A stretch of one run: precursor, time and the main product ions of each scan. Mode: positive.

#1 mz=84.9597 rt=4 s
79.6925 : 100
83.1772 : 53

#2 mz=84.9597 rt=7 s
61.9828 : 100
65.7162 : 48

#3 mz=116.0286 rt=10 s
60.9865 : 100
72.9369 : 88
75.0026 : 82
72.9860 : 13
87.0189 : 12
69.9314 : 11
72.9617 : 9
103.0349 : 4
61.0210 : 3

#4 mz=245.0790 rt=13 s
196.9068 : 100
180.9192 : 94
206.9519 : 59
136.0091 : 10
206.9888 : 8
189.2264 : 6
227.9227 : 6
207.0234 : 3

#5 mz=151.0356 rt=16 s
68.9814 : 100
69.9808 : 28
66.9318 : 27
68.9301 : 20
67.9431 : 13
84.0113 : 9
84.9924 : 8
135.0280 : 6
135.9686 : 4
83.9595 : 3

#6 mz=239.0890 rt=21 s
84.9593 : 100
180.9179 : 53
149.9056 : 51
153.9095 : 51
174.8311 : 49
68.9405 : 48
151.9208 : 22
204.9413 : 22
147.8669 : 22
235.7923 : 21
149.9281 : 14
184.1243 : 13
136.9305 : 13
199.1357 : 9
84.9976 : 7
135.0896 : 4
180.9635 : 3

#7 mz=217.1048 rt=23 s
83.0490 : 100
136.9287 : 77
127.0739 : 74
84.9590 : 59
180.9196 : 53
133.9211 : 33
125.0262 : 33
181.8658 : 33
155.0684 : 25
113.9064 : 21
115.0759 : 20
114.0881 : 16
90.9564 : 14
61.0659 : 10
104.0406 : 10
201.2095 : 8
200.9257 : 7
158.1750 : 7
84.9828 : 5

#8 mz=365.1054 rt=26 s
312.8369 : 100
319.7870 : 97
90.9740 : 82
283.7928 : 54
306.3258 : 52
269.8450 : 37
173.0770 : 35
346.8684 : 30
295.8514 : 25
207.8757 : 20
303.8024 : 13
192.0518 : 12
312.9151 : 10
173.0947 : 10
184.9758 : 9
319.8458 : 6
246.1377 : 5
348.2949 : 4
283.8433 : 4

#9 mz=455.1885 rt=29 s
455.1832 : 100
60.0438 : 47
378.7829 : 41
377.8246 : 31
378.0714 : 29
380.2177 : 15
233.7413 : 14
376.0923 : 12
378.1375 : 8
398.9372 : 7
294.9153 : 6
379.7801 : 5
398.3384 : 3
387.1712 : 3
380.1115 : 3
252.0844 : 3
376.3352 : 2
377.8836 : 2

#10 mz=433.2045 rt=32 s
393.7209 : 100
156.0686 : 64
136.0581 : 60
83.0481 : 58
398.8362 : 57
371.7821 : 56
414.7702 : 29
297.8067 : 28
303.7841 : 24
380.8165 : 20
362.2031 : 17
365.3011 : 10
375.8224 : 8
398.8952 : 6
60.0439 : 6
391.2265 : 6
306.1289 : 6
390.7810 : 6
398.9160 : 4
217.2702 : 3
371.8611 : 3
393.8258 : 3

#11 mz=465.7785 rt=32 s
389.2431 : 100
88.0381 : 98
237.2168 : 55
97.0293 : 54
408.7633 : 48
375.8205 : 35
395.7711 : 31
230.8384 : 24
437.7415 : 22
405.2034 : 17
411.0108 : 7
389.3536 : 4
80.9897 : 4
423.8587 : 3

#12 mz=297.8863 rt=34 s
164.0532 : 100
84.9595 : 88
255.0122 : 36
241.7966 : 34
264.8867 : 27
250.8756 : 23
130.8896 : 21
153.8653 : 13
74.0175 : 8
84.9988 : 7
164.1193 : 3

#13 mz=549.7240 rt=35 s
455.3800 : 100
443.8020 : 47
472.1812 : 39
241.9313 : 14
514.6744 : 13
463.2910 : 10
325.1809 : 8
516.2827 : 5
443.8656 : 4

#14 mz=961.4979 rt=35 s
891.7715 : 100
452.0842 : 29
508.0635 : 22
102.9758 : 22
850.4346 : 22
708.5768 : 14
916.7401 : 13
944.4833 : 12
881.4463 : 11
438.4281 : 10
289.6875 : 10
927.3630 : 9
762.9898 : 8
410.3577 : 8
450.7942 : 8
94.8826 : 8
913.0865 : 8
265.3344 : 7
305.2214 : 6
891.9114 : 6
915.3771 : 6
923.7750 : 4

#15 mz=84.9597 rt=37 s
84.9579 : 100
68.4833 : 19

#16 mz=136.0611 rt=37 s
120.9502 : 100
108.0113 : 26
61.9254 : 13
107.0614 : 12
121.1620 : 12
121.1439 : 6
120.9948 : 5
121.0102 : 4

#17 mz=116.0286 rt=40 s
72.9367 : 100
60.9868 : 66
71.9305 : 55
79.9478 : 22
74.9310 : 14
72.9847 : 9
71.9666 : 4

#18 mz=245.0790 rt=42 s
126.0903 : 100
101.9385 : 90
101.0700 : 58
220.8083 : 57
125.9973 : 55
159.9810 : 49
128.9418 : 47
84.9581 : 44
134.9463 : 33
157.8890 : 33
143.1316 : 26
106.1123 : 19
226.9650 : 12
160.0057 : 12
84.9860 : 6
126.1377 : 6
220.8548 : 3

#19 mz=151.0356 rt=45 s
68.9814 : 100
66.0186 : 90
69.9828 : 55
72.9354 : 36
91.9576 : 35
71.9284 : 27
70.9854 : 25
66.9314 : 18
123.9234 : 6
69.0277 : 5
66.0521 : 4

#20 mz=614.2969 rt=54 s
582.2752 : 100
583.2740 : 54
263.1443 : 43
614.2965 : 38
484.6766 : 33
472.2036 : 19
215.9178 : 15
287.1449 : 15
222.1201 : 15
320.1328 : 14
84.9605 : 13
596.2874 : 13
542.0316 : 12
555.8723 : 12
437.8929 : 11
482.0443 : 10
580.2530 : 10
582.8110 : 9
290.1155 : 8
598.2894 : 8
601.7067 : 8
247.9588 : 7
438.8578 : 7
583.4518 : 6
582.5018 : 5
186.1957 : 5
596.4250 : 5
582.9871 : 4

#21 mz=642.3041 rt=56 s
582.2719 : 100
583.2766 : 40
584.2765 : 12
439.8225 : 11
288.1247 : 8
508.8763 : 8
582.7192 : 7
552.7640 : 7
582.6654 : 5
295.2274 : 4
642.3019 : 4
584.0814 : 3
158.9594 : 3

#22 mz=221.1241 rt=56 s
60.0556 : 100
90.9769 : 76
204.0964 : 48
150.0904 : 43
138.9743 : 32
84.9590 : 30
179.1008 : 29
154.9645 : 25
108.9600 : 24
60.0431 : 23
122.9300 : 5
60.0879 : 5

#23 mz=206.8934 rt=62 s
80.9477 : 100
82.9433 : 31
82.9077 : 4
190.8389 : 4

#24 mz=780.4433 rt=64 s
254.8241 : 100
256.8109 : 79
430.6855 : 67
606.5709 : 52
780.4434 : 51
546.6059 : 38
664.5164 : 33
198.8637 : 30
667.7024 : 28
260.8089 : 24
241.0586 : 23
432.6955 : 21
724.4782 : 20
374.7374 : 20
376.4385 : 18
664.9012 : 16
724.8938 : 16
665.1688 : 14
722.4791 : 10
257.8146 : 10
256.2387 : 9
159.8288 : 7
544.6052 : 7
254.8887 : 5
606.6853 : 3

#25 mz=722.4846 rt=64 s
374.7330 : 100
490.6523 : 42
80.9465 : 34
665.3334 : 21
432.6899 : 18
430.9229 : 18
430.6823 : 15
134.1416 : 15
432.9669 : 12
671.7095 : 12
217.8075 : 11
433.6620 : 11
80.9622 : 8
374.8115 : 4
534.0372 : 4

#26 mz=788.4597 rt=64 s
434.6848 : 100
377.4511 : 41
614.5518 : 35
752.1499 : 34
670.5198 : 33
372.1155 : 30
319.0068 : 26
589.8453 : 22
437.6710 : 20
437.6996 : 17
596.2869 : 12
100.0105 : 9
298.2351 : 7
499.7611 : 5

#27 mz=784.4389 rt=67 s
82.9434 : 100
608.5579 : 47
256.8194 : 47
668.5218 : 29
451.0403 : 28
784.4302 : 25
383.3827 : 21
432.6856 : 18
728.4772 : 16
666.5184 : 15
611.3110 : 9
477.2889 : 8
286.3397 : 5
82.9964 : 5
202.1632 : 5
256.8767 : 4
667.9368 : 3

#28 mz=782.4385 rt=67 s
548.6017 : 100
606.5631 : 67
432.6884 : 51
664.5280 : 30
125.1596 : 29
198.8590 : 22
666.5193 : 18
312.7758 : 15
366.9822 : 14
522.4830 : 12
418.6594 : 12
250.1493 : 11
665.6527 : 10
607.3625 : 9
255.0261 : 9
548.6650 : 9
254.8242 : 8
258.9576 : 8
432.7461 : 6

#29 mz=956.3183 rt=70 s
782.4410 : 100
80.9484 : 86
82.9431 : 68
784.4278 : 64
591.6594 : 54
786.4344 : 32
256.8185 : 22
722.4791 : 22
264.8760 : 20
780.4472 : 18
606.5568 : 17
782.7293 : 16
775.9706 : 12
494.9957 : 9
753.4661 : 9
697.3887 : 8
82.9679 : 7
782.6709 : 7
565.8038 : 6
782.5298 : 6
323.7829 : 6
778.4380 : 4

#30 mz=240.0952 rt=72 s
74.0219 : 100
120.0111 : 68
123.0506 : 63
186.9655 : 17
230.1893 : 12
74.0472 : 6
120.0453 : 5

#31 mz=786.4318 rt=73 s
550.6089 : 100
432.6873 : 79
672.5038 : 69
374.7336 : 65
548.6067 : 60
668.5225 : 54
436.6767 : 52
786.4386 : 42
492.6573 : 40
552.5908 : 39
376.7283 : 37
82.9435 : 34
381.9853 : 34
728.4798 : 29
621.4282 : 29
670.5101 : 23
181.9359 : 22
663.2211 : 21
81.0602 : 20
555.4568 : 20
382.0055 : 14
551.1116 : 12
551.3748 : 12
523.3107 : 11
730.4671 : 10
611.1903 : 9
432.7354 : 9
555.5718 : 7
376.7556 : 7
376.7903 : 5
493.1335 : 5
667.1207 : 4
672.5786 : 3

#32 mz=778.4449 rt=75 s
664.5266 : 100
662.5272 : 75
490.6509 : 66
428.6964 : 65
722.4835 : 62
548.6047 : 61
80.9481 : 52
488.6505 : 52
604.5670 : 52
258.8156 : 51
430.6972 : 44
546.6167 : 39
314.7781 : 38
256.8179 : 35
316.7719 : 35
606.5688 : 29
434.8645 : 29
432.6938 : 28
312.7795 : 26
370.7450 : 22
660.5393 : 22
547.1766 : 19
486.6514 : 18
544.6125 : 18
546.6685 : 17
547.3752 : 17
322.8771 : 17
429.0941 : 14
690.2871 : 11
548.9493 : 10
430.9856 : 10
662.6616 : 10
308.3122 : 9
664.7397 : 9
662.7381 : 9
139.1143 : 9

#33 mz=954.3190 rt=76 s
780.4401 : 100
722.4794 : 67
782.4401 : 57
662.5314 : 55
778.4427 : 55
604.5576 : 47
258.8193 : 35
254.8157 : 28
606.5703 : 25
602.5521 : 25
546.6053 : 24
781.3247 : 24
432.6855 : 19
82.9428 : 14
548.6070 : 11
772.2332 : 11
781.2408 : 9
780.5666 : 8
572.6601 : 8
784.9014 : 7
725.3533 : 7
663.2515 : 4
782.8362 : 4
720.4791 : 4
835.0771 : 3
781.9025 : 3
303.9701 : 3

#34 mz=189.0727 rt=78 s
134.0801 : 100
189.0717 : 73
111.0780 : 50
129.0667 : 41
93.9169 : 25
148.1110 : 18
134.1316 : 4

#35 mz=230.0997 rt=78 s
102.0547 : 100
230.0980 : 92
72.0422 : 87
71.0672 : 55
173.0901 : 18
221.0761 : 17
86.9537 : 11
102.0984 : 9
150.1885 : 6

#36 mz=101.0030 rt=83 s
60.0810 : 100
60.4231 : 4
60.1396 : 3

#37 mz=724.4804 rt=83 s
432.6905 : 100
80.9473 : 95
490.6512 : 89
374.7328 : 88
256.8212 : 83
372.7349 : 70
376.8161 : 58
488.6524 : 57
200.8581 : 41
434.6855 : 41
314.7777 : 38
370.7401 : 37
550.6078 : 35
138.9064 : 33
546.6078 : 27
608.5652 : 25
316.7771 : 23
618.1091 : 18
436.6883 : 17
433.1512 : 14
254.8206 : 14
433.0626 : 13
198.8646 : 13
551.9525 : 12
480.4304 : 12
256.7867 : 12
666.5278 : 11
258.8141 : 8
432.7487 : 8
256.8919 : 7
370.7752 : 7
376.9313 : 7
433.3723 : 7
583.7263 : 7
585.2073 : 5
528.5871 : 5

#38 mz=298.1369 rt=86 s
227.1001 : 100
177.0629 : 54
298.1364 : 54
144.0659 : 22
215.0993 : 17
156.0607 : 15
157.0587 : 15
82.0242 : 14
106.0256 : 13
145.0681 : 13
167.0747 : 13
165.0608 : 6
178.1978 : 5

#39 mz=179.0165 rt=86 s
93.0514 : 100
71.0509 : 92
136.6835 : 40
145.6397 : 35
139.1555 : 30
73.1926 : 9

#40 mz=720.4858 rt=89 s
372.7375 : 100
254.8202 : 71
256.8183 : 56
488.6531 : 46
80.9476 : 39
490.6557 : 33
486.6525 : 32
370.7413 : 23
608.5618 : 20
606.5717 : 18
432.6913 : 16
604.5670 : 13
312.7815 : 12
374.7326 : 8
345.0184 : 8
518.7124 : 8
548.6036 : 6
485.3076 : 6
452.4876 : 5
372.9077 : 5
430.9062 : 4
257.1355 : 4
492.0222 : 3
428.9512 : 3
81.0736 : 3
138.9064 : 3

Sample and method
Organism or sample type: Homo sapiens
Instrument: 6540 Q-TOF LC/MS
Material: MAIT cells (CD161+ TCR Va7.2+), intracellular extract
Treatment: IL-12/IL-18 plus anti-CD3/CD28
Time: 16 h
Project: Metabolomics Workbench ST001653 - GNPS Mucosal-Associated-Invariant-T (MAIT) cells stimulated with IL-12/IL-12, anti-CD3/CD28 or both for 16 hours
Accession: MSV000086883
